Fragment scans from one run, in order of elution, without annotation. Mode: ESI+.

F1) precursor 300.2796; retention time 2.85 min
138.0963[37]  140.1438[56]  176.0766[36]  191.1438[38]  219.0973[123]  220.1008[76]  221.1018[46]  257.2526[43]  257.9745[37]  261.0332[35]  263.1286[44]  263.7266[57]  283.1344[37]  300.2770[999].

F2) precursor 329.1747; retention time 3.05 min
89.9126[42]  171.0163[48]  213.1601[39]  224.9628[45]  229.0772[46]  251.0085[40]  263.1275[39]  271.1722[53]  276.0942[39]  283.0158[45]  293.1669[53]  306.0194[45]  327.1479[116]  329.1729[999].

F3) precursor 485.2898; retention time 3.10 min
135.0431[416]  255.0129[389]  262.1112[389]  276.0013[416]  277.1233[477]  287.1253[389]  287.1691[416]  313.2827[442]  338.1163[548]  375.2183[469]  413.2657[672]  414.2690[619]  466.3157[973]  470.2839[999].

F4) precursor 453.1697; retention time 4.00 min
140.9205[37]  142.1494[37]  167.0855[43]  189.0911[36]  216.9310[37]  242.9327[51]  257.2111[39]  272.0612[43]  328.0156[50]  375.8475[51]  383.0314[54]  395.8233[36]  422.8475[45]  453.1667[999].

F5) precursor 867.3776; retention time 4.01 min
133.9838[59]  226.9554[67]  371.9873[68]  437.1932[82]  453.1666[999]  454.1735[372]  455.1671[175]  456.1720[136]  511.0495[63]  563.8986[68]  748.9208[62]  769.1321[62]  788.6453[62]  804.7230[65].

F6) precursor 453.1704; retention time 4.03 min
147.1110[36]  190.1241[39]  197.0748[34]  204.9274[37]  243.0752[54]  258.8509[39]  259.0463[53]  299.1641[40]  375.8741[45]  376.8317[52]  393.9008[37]  404.8947[43]  431.1424[35]  453.1668[999].

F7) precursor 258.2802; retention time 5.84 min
101.9520[61]  119.9651[60]  143.9967[60]  161.0967[63]  177.0840[95]  213.9772[60]  214.9128[70]  216.0844[73]  217.9286[63]  219.1041[80]  228.1140[65]  236.9554[133]  256.3072[60]  258.2787[999].

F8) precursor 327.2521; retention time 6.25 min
169.0125[77]  226.9939[74]  264.8960[69]  264.9802[74]  270.9751[74]  279.2211[80]  281.0066[94]  285.2783[87]  287.2431[72]  295.1975[89]  296.2175[76]  305.9909[84]  325.2073[85]  327.2483[999].

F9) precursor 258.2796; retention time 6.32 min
105.0704[66]  122.0583[67]  149.9466[75]  166.1734[59]  196.9240[75]  200.9270[61]  216.9355[130]  219.0960[79]  220.1025[78]  248.9441[66]  252.9594[62]  256.2593[98]  256.2994[395]  258.2785[999].

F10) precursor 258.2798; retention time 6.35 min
107.0935[66]  113.1436[63]  132.0348[56]  149.1384[66]  190.9812[61]  195.1376[63]  215.0357[59]  218.0226[56]  218.9081[62]  236.9822[69]  237.1170[61]  256.2652[163]  256.2961[332]  258.2780[999].

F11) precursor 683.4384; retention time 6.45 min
156.0890[31]  401.2266[37]  478.2917[30]  523.1101[34]  527.8230[30]  553.2719[30]  562.7963[32]  606.7219[29]  612.7374[29]  619.7103[33]  669.6428[31]  677.5513[30]  681.3177[29]  683.4331[999].

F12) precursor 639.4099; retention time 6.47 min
120.0895[34]  186.0951[26]  220.9330[28]  226.9553[25]  227.9548[33]  229.1494[25]  271.1491[25]  324.8330[26]  391.1998[30]  553.3018[30]  554.7947[27]  585.7668[25]  637.4091[37]  639.4061[999].

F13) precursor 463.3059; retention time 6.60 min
205.1355[56]  207.0986[53]  235.1446[71]  242.9823[60]  254.9687[46]  264.1131[62]  264.9321[52]  337.1608[105]  365.2504[47]  377.1938[56]  378.1969[50]  380.7910[46]  419.1815[58]  463.3028[999].

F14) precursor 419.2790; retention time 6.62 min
217.0747[59]  223.0920[59]  293.1331[67]  294.1287[61]  320.8993[59]  322.3878[67]  323.2138[72]  370.8679[49]  417.2143[56]  419.2790[999].

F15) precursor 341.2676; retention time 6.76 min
140.9535[71]  187.1474[85]  224.9180[71]  231.1634[76]  263.1274[155]  269.9216[119]  285.9868[93]  298.9440[74]  314.9409[76]  320.9138[93]  330.7245[74]  339.1385[86]  339.2741[133]  341.2664[999].

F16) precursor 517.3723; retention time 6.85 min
135.0477[98]  158.9665[89]  234.8909[84]  310.1445[84]  339.8861[148]  354.0287[80]  354.7068[96]  356.3017[116]  371.2422[84]  473.8876[94]  517.3710[999].

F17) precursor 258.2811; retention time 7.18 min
107.9687[81]  112.9892[80]  125.0960[80]  153.1243[104]  179.1107[75]  203.0541[88]  213.0060[80]  214.9145[91]  219.1053[81]  234.9393[73]  236.9792[70]  237.1018[70]  237.1600[71]  258.2778[999].

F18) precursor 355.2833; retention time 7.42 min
100.0776[63]  159.1122[72]  184.1073[80]  220.9311[78]  221.9368[80]  239.2425[75]  272.8820[77]  288.9209[211]  307.9229[66]  313.2891[117]  313.8712[75]  319.8831[74]  323.7502[71]  355.2826[999].

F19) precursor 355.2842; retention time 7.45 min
149.0874[43]  163.1469[50]  220.9300[44]  288.9213[120]  293.9919[46]  295.1978[45]  307.9370[52]  311.0778[48]  313.2977[49]  313.9806[45]  316.7375[71]  333.2010[49]  338.8634[50]  355.2802[999].

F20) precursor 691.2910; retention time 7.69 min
299.1131[74]  309.1308[70]  335.1346[72]  367.1341[76]  385.1443[94]  395.1715[73]  481.2056[109]  540.2052[68]  541.2271[70]  567.2368[68]  634.2579[83]  688.2702[77]  688.7784[170]  691.2858[999].

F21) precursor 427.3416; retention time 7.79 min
220.9359[104]  226.9446[104]  243.0814[79]  271.1556[72]  280.7567[76]  288.9211[104]  360.3673[74]  378.2626[98]  392.7561[66]  410.3234[72]  413.2111[75]  416.8318[74]  425.3197[150]  427.3385[999].

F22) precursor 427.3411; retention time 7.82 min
130.9712[38]  219.1083[41]  220.9388[36]  226.9488[55]  288.9228[180]  306.8726[39]  315.2974[33]  320.3037[35]  385.1801[39]  401.3779[38]  407.0078[38]  424.7767[32]  425.0927[34]  427.3397[999].

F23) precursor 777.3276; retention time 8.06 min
278.0947[98]  281.0963[241]  282.1019[109]  309.1357[165]  395.1698[134]  416.1449[107]  453.1621[145]  625.2549[134]  682.2750[147]  720.3082[100]  731.7633[111]  739.3120[155]  774.8096[134]  777.3204[999].

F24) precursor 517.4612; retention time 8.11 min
226.9513[61]  244.9192[54]  251.1474[54]  277.1802[93]  280.2171[50]  295.2120[56]  379.3246[52]  452.8396[59]  478.7627[66]  482.2835[60]  488.7874[55]  492.3890[55]  515.3567[58]  517.4592[999].

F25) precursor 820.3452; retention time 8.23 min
269.1084[93]  278.0890[100]  330.1136[136]  429.2113[85]  567.2405[100]  720.2786[82]  725.8048[88]  726.3111[124]  745.2713[85]  749.8097[93]  817.3442[106]  817.8309[85]  818.4195[83]  820.3428[999].

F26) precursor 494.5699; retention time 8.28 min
226.9593[93]  227.0687[50]  301.1014[49]  346.2968[48]  370.2035[67]  397.2011[58]  424.3251[48]  434.5039[52]  436.2938[58]  459.7443[50]  473.2506[54]  491.2574[120]  492.7098[51]  494.5653[999].

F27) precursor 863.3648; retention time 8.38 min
226.9484[125]  227.9670[93]  283.2838[98]  395.1719[91]  502.1929[110]  653.2857[95]  794.4127[95]  809.5746[96]  814.1965[101]  860.3538[105]  860.7133[100]  860.8652[158]  861.3654[101]  863.3625[999].

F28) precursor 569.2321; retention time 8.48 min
158.9642[42]  161.0943[45]  174.0803[54]  226.9508[82]  273.0435[45]  294.9401[40]  362.9299[81]  420.8727[38]  430.4402[38]  473.2906[45]  481.8328[38]  500.3077[39]  559.3890[58]  569.2298[999].

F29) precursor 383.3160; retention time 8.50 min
100.0776[51]  168.8884[34]  194.9346[36]  202.9603[41]  235.1351[35]  286.3073[35]  295.2133[46]  301.8827[40]  314.9051[42]  345.8157[36]  380.2623[38]  381.1633[37]  381.3537[43]  383.3128[999].

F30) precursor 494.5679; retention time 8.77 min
185.0807[33]  218.9226[32]  226.9504[46]  239.2331[32]  242.2850[31]  243.3021[36]  288.9194[118]  356.9120[41]  425.2072[33]  430.7740[39]  476.7862[38]  492.4088[37]  492.5429[43]  494.5628[999].

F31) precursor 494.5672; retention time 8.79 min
158.9664[24]  226.9523[71]  263.1269[28]  270.9127[25]  280.2062[36]  288.9223[35]  289.9300[29]  320.7559[27]  356.9107[26]  402.8342[25]  429.8162[29]  453.3357[37]  492.5359[29]  494.5636[999].

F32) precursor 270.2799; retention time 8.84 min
111.1142[46]  121.1015[46]  172.1635[54]  189.9076[52]  225.1331[72]  228.9357[56]  230.2445[52]  242.9297[56]  244.8661[48]  251.2009[56]  260.7375[46]  270.2794[999].

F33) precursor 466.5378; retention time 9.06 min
135.0524[23]  137.0652[33]  149.1387[28]  158.9691[24]  242.2847[45]  243.1590[26]  256.2700[23]  259.9151[24]  260.2521[23]  334.0954[27]  399.3311[23]  418.9516[26]  442.8291[23]  466.5339[999].

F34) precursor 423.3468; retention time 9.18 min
159.0846[33]  220.0669[35]  220.9274[66]  226.9501[62]  240.1547[33]  288.9218[110]  297.7921[42]  313.2021[36]  345.1649[31]  369.2779[42]  381.2063[33]  420.2807[35]  420.3868[34]  423.3436[999].

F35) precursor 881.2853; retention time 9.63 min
128.1420[77]  172.1154[228]  200.9469[77]  226.9492[116]  242.9298[78]  294.0163[75]  301.1577[78]  397.1512[93]  471.1049[999]  472.1069[255]  473.1049[999]  474.1036[427]  475.0984[188]  734.3303[78].

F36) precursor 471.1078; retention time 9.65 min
116.0521[64]  128.1430[48]  172.1141[148]  173.1216[39]  174.1197[26]  231.0000[35]  268.0357[39]  270.0180[30]  286.0334[34]  288.0322[34]  467.5450[55]  468.5421[109]  469.5424[41]  471.1062[999].

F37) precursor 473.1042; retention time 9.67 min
116.0534[123]  125.0959[41]  128.1417[44]  172.1136[215]  217.9549[41]  287.0374[47]  288.0330[43]  308.7301[40]  336.9460[50]  363.1683[50]  468.8622[44]  470.4439[43]  471.1039[999]  473.1033[743].

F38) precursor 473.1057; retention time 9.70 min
172.1135[411]  173.1230[136]  174.1196[71]  181.9426[73]  200.9522[78]  212.1991[66]  235.1230[66]  268.0151[68]  335.3407[93]  360.3105[71]  363.1989[110]  459.1519[79]  471.1032[999]  473.1004[827].

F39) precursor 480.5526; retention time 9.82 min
97.0997[78]  147.0049[69]  280.2269[67]  328.8055[65]  352.6713[99]  413.2640[78]  439.1365[63]  442.1346[76]  464.5461[99]  478.5359[65]  480.5487[999].

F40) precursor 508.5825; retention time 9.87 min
102.0667[41]  243.0073[44]  270.3078[87]  306.8927[58]  308.8812[42]  327.1187[59]  363.1881[43]  385.7905[41]  440.1658[51]  446.2288[53]  474.3091[39]  499.3519[38]  506.5581[64]  508.5803[999].

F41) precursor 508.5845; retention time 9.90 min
226.2572[62]  247.1730[57]  282.2729[56]  351.1739[140]  371.1665[72]  408.4792[78]  411.8732[71]  436.2698[62]  469.8071[59]  475.7880[77]  489.3414[57]  492.5386[60]  492.5695[72]  508.5786[999].

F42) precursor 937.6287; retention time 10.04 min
226.9495[333]  314.3018[86]  430.9103[102]  522.6005[115]  637.3927[69]  735.5352[177]  736.5337[69]  866.6172[73]  889.6691[76]  893.6265[328]  894.6288[72]  934.5721[79]  934.6859[79]  937.6193[999].

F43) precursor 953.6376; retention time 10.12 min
121.0684[129]  158.9740[113]  171.0888[106]  219.1051[102]  226.9475[194]  362.9292[144]  651.4268[106]  699.3998[96]  757.5294[121]  758.5315[96]  785.6112[96]  881.5826[98]  951.6327[417]  953.6310[999].

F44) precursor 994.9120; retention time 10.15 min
93.0688[55]  226.9496[47]  313.2732[129]  362.9202[53]  494.4566[56]  495.3048[81]  519.4049[46]  520.5959[99]  522.5959[999]  523.6002[412]  523.6696[49]  524.5955[83]  911.7458[53]  994.8998[136].

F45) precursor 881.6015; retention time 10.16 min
226.9488[40]  313.2720[34]  410.4685[49]  413.2653[196]  414.2615[46]  437.3243[34]  471.1069[33]  494.5613[143]  495.2998[239]  495.5591[41]  496.3008[82]  735.5367[86]  736.5431[66]  881.5947[999].

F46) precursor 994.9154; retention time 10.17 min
226.9554[66]  310.8810[56]  313.2721[79]  417.3477[64]  430.9106[52]  451.3708[127]  456.8449[61]  497.3044[52]  521.4595[52]  522.5927[999]  523.5974[374]  524.6050[195]  686.8767[52]  992.6164[66].

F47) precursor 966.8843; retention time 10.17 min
357.2153[102]  402.2953[102]  492.8824[114]  494.4878[116]  494.5638[999]  495.2982[446]  495.4427[281]  495.5659[407]  496.1478[114]  496.2992[197]  496.5673[138]  513.2930[104]  925.5599[116]  963.6266[102].

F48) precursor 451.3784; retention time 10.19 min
95.0842[25]  143.8868[24]  190.9785[29]  197.1166[25]  228.2309[31]  273.1880[26]  336.9316[24]  369.2317[35]  405.3352[26]  413.2685[118]  433.7332[26]  449.2810[51]  449.7868[43]  451.3749[999].

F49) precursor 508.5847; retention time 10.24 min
184.9019[41]  226.9458[47]  226.9664[43]  240.2592[46]  243.9413[41]  256.3003[44]  284.2922[40]  306.8954[82]  330.8504[42]  364.8844[56]  505.3095[53]  506.3436[46]  506.5558[40]  508.5781[999].

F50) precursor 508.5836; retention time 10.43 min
137.1328[21]  158.9667[33]  227.9638[20]  256.3009[33]  308.8983[20]  371.1642[27]  437.3554[21]  442.8753[20]  456.8308[22]  463.0799[20]  464.5029[36]  504.8052[21]  506.5624[42]  508.5787[999].

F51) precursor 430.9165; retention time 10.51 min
158.9619[127]  208.1366[66]  226.9514[999]  227.9547[245]  242.8550[63]  314.8524[104]  315.8562[70]  318.8523[80]  320.8741[97]  326.7909[84]  362.9173[84]  429.3196[52].

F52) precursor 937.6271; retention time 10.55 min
158.9744[75]  226.9502[137]  362.9235[140]  430.9104[189]  492.8925[68]  522.5971[72]  554.3301[93]  592.9862[73]  807.5587[196]  808.5660[106]  810.5875[70]  888.6552[80]  934.6161[88]  937.6199[999].

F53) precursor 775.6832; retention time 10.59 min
226.9557[76]  228.9446[68]  235.1293[65]  329.1772[65]  373.0474[66]  419.0171[66]  441.3188[89]  497.5693[66]  522.5997[88]  558.8103[63]  600.4292[74]  608.5447[68]  706.8426[76]  775.6805[999].

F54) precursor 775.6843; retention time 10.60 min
191.0826[95]  226.9546[243]  229.0101[90]  238.9189[127]  252.9158[93]  301.7820[101]  363.0767[118]  438.5094[151]  521.5895[93]  522.6044[112]  523.5975[103]  607.5298[149]  636.8834[101]  775.6736[999].

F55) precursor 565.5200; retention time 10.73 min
110.1051[85]  158.9631[180]  226.9504[287]  283.3136[64]  290.2839[65]  294.9379[65]  325.1558[68]  362.9243[304]  430.9128[266]  499.9158[72]  528.5117[65]  546.5240[153]  563.5163[71]  565.5140[999].

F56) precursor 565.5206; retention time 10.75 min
158.9653[18]  226.9507[203]  227.9576[26]  294.9366[55]  295.9642[13]  362.9289[100]  363.9249[22]  430.9095[32]  453.8109[12]  546.5227[21]  562.3627[13]  562.8585[14]  563.5005[22]  565.5158[999].

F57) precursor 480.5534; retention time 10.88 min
222.2429[147]  227.0466[267]  243.0273[140]  336.3048[184]  353.0383[130]  367.0478[124]  369.0758[127]  414.1888[140]  439.3588[157]  441.1173[177]  441.3127[207]  441.4785[999]  442.4814[331]  478.6816[127].

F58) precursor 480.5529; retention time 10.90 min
121.1561[228]  421.4847[216]  439.3052[245]  441.4800[999]  442.4891[397]  463.5679[228]  477.7156[216]  478.6864[222]  478.7387[222].

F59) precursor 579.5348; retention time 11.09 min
158.9667[74]  226.9524[77]  252.8721[74]  259.0943[84]  306.9285[75]  321.2199[77]  379.9211[69]  435.3389[69]  576.4941[103]  576.8891[80]  577.3718[78]  577.4357[113]  577.5200[193]  579.5305[999].

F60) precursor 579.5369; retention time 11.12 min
212.0428[81]  285.3107[68]  310.3134[64]  320.2492[66]  330.9274[71]  492.5521[82]  576.3815[75]  576.5031[142]  576.5740[98]  576.8848[98]  577.4347[66]  577.5132[122]  577.8699[67]  579.5318[999].

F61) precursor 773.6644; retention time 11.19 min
137.1144[101]  193.1165[99]  226.9515[554]  430.9178[197]  494.5575[173]  498.9005[94]  523.5984[88]  561.5209[117]  568.9155[103]  573.5153[88]  604.5223[96]  634.8812[88]  694.2587[88]  773.6650[999].

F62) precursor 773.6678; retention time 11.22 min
158.9628[99]  226.9530[190]  362.9272[215]  430.9180[313]  494.5607[110]  498.9020[161]  522.5989[90]  561.5120[106]  566.8849[117]  634.8805[84]  702.8752[69]  771.5413[77]  771.6334[72]  773.6583[999].

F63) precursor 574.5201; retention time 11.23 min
177.0897[415]  226.9498[396]  235.1601[405]  307.1094[923]  333.2635[386]  363.1689[405]  400.4105[386]  401.1396[434]  419.6616[405]  475.2940[999]  475.3466[405]  520.3594[509]  521.3557[500]  572.4988[519].

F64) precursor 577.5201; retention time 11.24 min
273.1848[65]  301.1330[69]  363.1670[92]  373.1625[76]  419.2299[163]  475.2964[80]  520.3097[78]  520.3571[165]  521.3498[113]  574.4695[66]  574.5632[66]  575.4784[166]  575.5184[72]  577.5147[999].

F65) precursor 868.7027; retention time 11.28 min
226.9978[132]  453.4821[119]  505.3965[73]  533.3668[488]  534.3648[345]  535.4404[83]  567.0671[86]  578.6343[83]  592.3902[498]  593.3942[999]  594.3990[394]  666.6654[115]  865.7698[85]  866.8660[122].

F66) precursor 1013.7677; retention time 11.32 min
200.9914[810]  295.0046[775]  299.1336[723]  335.3379[723]  336.9875[792]  363.0055[758]  644.3486[775]  691.4574[758]  693.7519[861]  735.6890[896]  736.6931[999]  829.7290[792]  948.0705[723]  971.5159[758].

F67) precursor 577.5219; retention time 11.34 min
577.5969[6]  577.7587[999].

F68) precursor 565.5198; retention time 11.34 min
159.0312[426]  160.0411[198]  165.0996[184]  227.0449[841]  228.1698[228]  273.1372[162]  295.0603[356]  363.0754[867]  431.0941[999]  438.6789[169]  499.1092[176]  521.9850[180]  562.7505[261]  563.7325[915].

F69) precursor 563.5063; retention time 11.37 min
153.1563[169]  158.9941[253]  226.9966[999]  255.2287[119]  294.9962[182]  362.9994[295]  431.0045[264]  432.0185[103]  536.6039[116]  546.6376[190]  559.6002[140]  560.6602[140]  561.5156[185]  561.6157[105].

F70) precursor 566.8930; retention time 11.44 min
91.0161[70]  159.0285[205]  227.0450[553]  229.0459[64]  295.0621[190]  348.3302[59]  363.0776[999]  364.0766[79]  431.0944[423]  432.0905[64]  449.4392[67]  510.7715[70]  551.7336[57]  563.7335[166].

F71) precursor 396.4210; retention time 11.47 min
159.0276[758]  202.0587[999]  227.0462[758]  298.8270[775]  369.9020[827]  373.3751[620].

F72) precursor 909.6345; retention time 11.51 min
227.0421[999]  363.0743[166]  494.7676[285]  495.7667[245]  499.1120[146]  537.4846[154]  556.4656[159]  558.5526[129]  567.1177[134]  635.1421[174]  703.1487[242]  736.8467[192]  804.9351[129]  907.9829[139].

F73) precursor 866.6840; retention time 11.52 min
227.0444[69]  320.9932[24]  459.4067[35]  493.4502[26]  520.4619[25]  531.4548[28]  533.4764[587]  534.4807[130]  548.5123[26]  561.4826[29]  567.1233[43]  592.5139[410]  593.5214[999]  594.5237[177].

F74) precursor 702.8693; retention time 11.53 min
159.0324[226]  227.0463[747]  295.0630[284]  363.0776[486]  431.0924[999]  432.0998[228]  494.7705[272]  499.1109[337]  500.1094[187]  567.1225[228]  635.1599[154]  682.8964[222]  699.2777[146]  700.8085[139].

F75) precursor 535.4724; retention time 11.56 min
159.0302[788]  233.9614[732]  320.9859[619]  331.2963[633]  379.1325[549]  451.9743[732]  468.9926[591]  504.7462[704]  520.7166[633]  532.7700[957]  533.5390[549]  533.5675[999]  533.6450[549]  533.7403[830].

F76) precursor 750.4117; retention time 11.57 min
227.0404[91]  295.0703[77]  494.7670[100]  561.6290[75]  566.6978[57]  687.8307[66]  693.6379[102]  694.6330[75]  709.6752[999]  710.6764[471]  711.6727[497]  712.6733[230]  713.6987[89]  748.1614[76].

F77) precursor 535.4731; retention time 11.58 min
227.0362[444]  228.0491[474]  253.0117[414]  397.9541[414]  462.5133[444]  471.9936[414]  493.7503[737]  516.7350[414]  524.3792[394]  532.5995[424]  532.6705[525]  532.8040[999]  533.5496[444]  533.6524[545].

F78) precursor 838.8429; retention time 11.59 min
161.2039[64]  214.0978[68]  227.0454[999]  363.0723[87]  403.4453[62]  431.0851[175]  457.5221[64]  500.1050[64]  580.6385[73]  635.1299[119]  636.1350[72]  684.8494[73]  703.1600[170]  780.9762[105].

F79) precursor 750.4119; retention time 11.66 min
494.7679[24]  693.6408[55]  709.6755[999]  710.6785[644]  711.6772[666]  712.6796[225]  713.6755[37]  747.1665[25]  748.1653[22].

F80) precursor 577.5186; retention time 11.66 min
146.1814[445]  280.2800[418]  295.0676[500]  327.3589[400]  389.2113[391]  441.4813[391]  492.7434[381]  495.8061[445]  509.6625[618]  560.7996[418]  574.6464[454]  574.7565[463]  575.6307[372]  575.7390[999].

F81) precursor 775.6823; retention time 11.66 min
227.0450[373]  289.2220[302]  473.2678[450]  474.2703[373]  495.7683[384]  522.8127[406]  523.8107[329]  559.7535[291]  561.7570[253]  589.7581[444]  606.7783[307]  773.6777[999]  773.7527[329]  773.9855[686].

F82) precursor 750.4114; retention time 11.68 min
494.7745[20]  693.6375[28]  695.6299[25]  709.6754[999]  710.6778[468]  711.6741[454]  712.6788[186]  713.6787[30]  747.1507[21].

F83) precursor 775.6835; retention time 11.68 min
209.2407[383]  227.0455[402]  228.0467[333]  361.1078[293]  402.3911[442]  417.1847[522]  473.2680[472]  522.8187[348]  533.7072[398]  589.7565[999]  590.7702[333]  607.7988[348]  773.6776[586]  773.9881[368].

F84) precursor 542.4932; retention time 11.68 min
106.1206[573]  159.0579[999]  201.0415[622]  217.0151[688]  252.9995[967]  308.7678[770]  346.9195[671]  473.2144[655]  497.6782[803]  538.7919[622]  539.2943[491]  539.8290[573]  540.7147[606]  540.8171[671].

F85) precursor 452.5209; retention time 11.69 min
287.1807[973]  313.3250[921]  387.1592[947]  413.4679[999]  450.4305[842].

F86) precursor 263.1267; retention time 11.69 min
163.8027[360]  254.3152[326]  261.2183[646]  261.2420[999].

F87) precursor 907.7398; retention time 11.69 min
227.0473[999]  241.2832[198]  431.0990[426]  494.7747[217]  555.4506[239]  581.4678[329]  593.5229[221]  631.5172[408]  635.1452[344]  735.8383[243]  771.1682[314]  775.9926[288]  803.9183[198]  906.0554[307].

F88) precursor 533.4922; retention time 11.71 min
159.0291[280]  223.8930[274]  227.0447[999]  291.2739[261]  293.2955[236]  295.3651[274]  377.4254[261]  422.4868[305]  453.9745[407]  456.7527[388]  490.0162[248]  523.1684[229]  531.6465[242]  531.7054[248].

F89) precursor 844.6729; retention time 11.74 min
209.2326[87]  229.0486[112]  243.0303[86]  275.2798[104]  301.2270[92]  363.0767[124]  507.4603[89]  573.3948[99]  776.0001[999]  777.0033[806]  778.0073[250]  778.9986[101]  842.1029[104]  843.0245[92].

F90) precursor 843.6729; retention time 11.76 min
167.2117[74]  227.0501[192]  306.3384[80]  318.2178[78]  363.0818[91]  396.9117[71]  431.0867[91]  432.1124[70]  568.1312[85]  640.8394[70]  680.8321[70]  775.9995[999]  777.0048[683]  778.0061[212].

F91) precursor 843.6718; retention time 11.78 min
227.0006[87]  229.0079[83]  244.0029[83]  275.2797[83]  292.2614[98]  631.6719[122]  724.7312[112]  775.8434[999]  776.8439[540]  777.8404[91]  778.8444[104]  783.6260[93]  840.8328[88]  841.8333[220].

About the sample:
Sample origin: Cyanobacteria
Mass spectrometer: maXis
Preparation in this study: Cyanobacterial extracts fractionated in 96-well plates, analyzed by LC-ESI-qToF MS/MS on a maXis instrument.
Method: LC-ESI-qToF MS/MS, maXis
Data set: Cyanobacteria
